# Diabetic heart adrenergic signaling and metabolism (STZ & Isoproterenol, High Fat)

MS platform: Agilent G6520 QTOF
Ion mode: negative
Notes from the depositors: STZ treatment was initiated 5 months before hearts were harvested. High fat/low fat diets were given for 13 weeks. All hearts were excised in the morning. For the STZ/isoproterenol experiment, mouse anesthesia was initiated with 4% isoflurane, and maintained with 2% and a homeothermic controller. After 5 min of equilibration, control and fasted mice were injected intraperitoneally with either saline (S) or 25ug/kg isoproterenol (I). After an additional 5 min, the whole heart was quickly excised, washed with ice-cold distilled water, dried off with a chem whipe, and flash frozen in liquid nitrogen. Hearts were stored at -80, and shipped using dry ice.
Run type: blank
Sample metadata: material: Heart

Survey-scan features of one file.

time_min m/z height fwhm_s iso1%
30.17 157.122 5.4e2 10 -
30.19 723.485 9.6e2 7 -
30.20 247.048 9.2e2 5 -
30.20 734.473 8.9e2 70 -
30.20 230.985 5.9e2 20 -
30.22 709.466 8.5e2 71 -
30.22 282.253 6.8e2 7 -
30.22 232.997 6.6e2 14 -
30.24 316.882 1.0e3 48 -
30.24 288.911 7.4e2 25 -
30.24 173.958 7.3e2 46 -
30.24 773.483 6.7e2 20 -
30.24 193.053 5.4e2 9 -
30.24 731.983 5.3e2 9 -
30.25 991.952 8.6e2 195 -
30.27 778.577 6.6e2 17 -
30.27 136.892 5.3e2 13 -
30.29 289.057 1.3e3 12 -
30.29 112.052 7.1e2 39 -
30.30 233.046 1.0e3 5 -
30.30 874.677 7.0e2 51 -
30.30 339.199 5.4e2 24 -
30.32 286.911 9.6e2 7 -
30.32 214.915 8.5e2 8 -
30.32 156.950 7.4e2 11 -
30.32 778.585 6.8e2 36 -
30.32 174.059 5.7e2 24 -
30.33 732.479 5.3e2 17 -
30.35 227.201 9.0e2 12 -
30.35 728.585 7.8e2 24 -
30.35 731.471 5.9e2 11 -
30.37 380.977 8.6e2 28 -
30.37 423.232 5.5e2 23 -
30.38 746.471 1.1e3 20 -
30.38 284.267 7.7e2 61 -
30.38 247.051 7.3e2 10 -
30.38 480.972 7.1e2 39 -
30.40 233.926 5.6e2 10 -
30.42 700.543 5.6e2 17 -
30.42 327.233 5.5e2 11 -
30.43 325.186 1.0e3 28 -
30.43 241.218 8.3e2 28 -
30.43 684.457 5.9e2 23 -
30.43 210.931 5.8e2 42 -
30.45 332.272 7.9e2 27 -
30.45 325.026 7.2e2 21 -
30.45 280.983 7.1e2 11 -
30.45 230.986 6.7e2 14 -
30.45 171.138 6.1e2 32 -
30.47 673.479 6.8e2 59 39
30.48 849.652 6.3e2 49 -
30.52 280.235 7.2e2 7 -
30.53 227.199 8.2e2 6 -
30.53 1010.007 7.7e2 148 -
30.53 195.908 5.4e2 6 -
30.53 197.807 5.3e2 18 -
30.55 233.045 1.1e3 11 -
30.55 275.108 8.1e2 20 -
30.55 657.580 5.3e2 19 -
30.57 443.137 1.3e3 12 -
30.57 247.048 9.0e2 10 -
30.57 233.923 6.0e2 21 -
30.60 330.919 7.3e2 15 -
30.62 1122.019 8.6e2 227 -
30.62 174.059 6.3e2 21 -
30.62 111.001 5.5e2 47 -
30.63 227.202 8.0e2 6 -
30.65 280.984 6.5e2 32 -
30.65 272.885 6.3e2 8 -
30.67 603.961 1.3e3 206 -
30.67 965.999 7.3e2 120 -
30.67 848.652 6.5e2 13 -
30.67 599.241 5.9e2 7 -
30.67 723.978 5.5e2 21 -
30.70 430.975 8.5e2 144 -
30.70 519.111 7.3e2 48 -
30.72 282.252 8.8e2 38 -
30.72 157.123 6.1e2 4 -
30.73 280.238 9.9e2 11 -
30.73 367.243 7.4e2 59 -
30.73 227.200 6.7e2 6 -
30.77 325.032 7.4e2 14 -
30.77 272.882 6.5e2 7 -
30.78 230.988 7.3e2 11 -
30.78 760.487 5.8e2 9 -
30.80 293.179 9.8e2 57 -
30.80 174.956 5.6e2 15 -
30.80 758.478 5.3e2 12 -
30.82 263.005 8.7e2 6 -
30.82 330.918 6.7e2 12 -
30.82 112.052 6.2e2 30 -
30.82 171.138 5.5e2 11 -
30.83 465.127 1.2e3 76 -
30.83 289.056 9.8e2 9 -
30.83 871.690 9.8e2 59 -
30.83 965.993 7.4e2 6 -
30.83 227.203 5.9e2 4 -
30.83 242.963 5.4e2 44 -
30.85 247.052 9.3e2 18 -
30.85 177.042 7.8e2 40 -
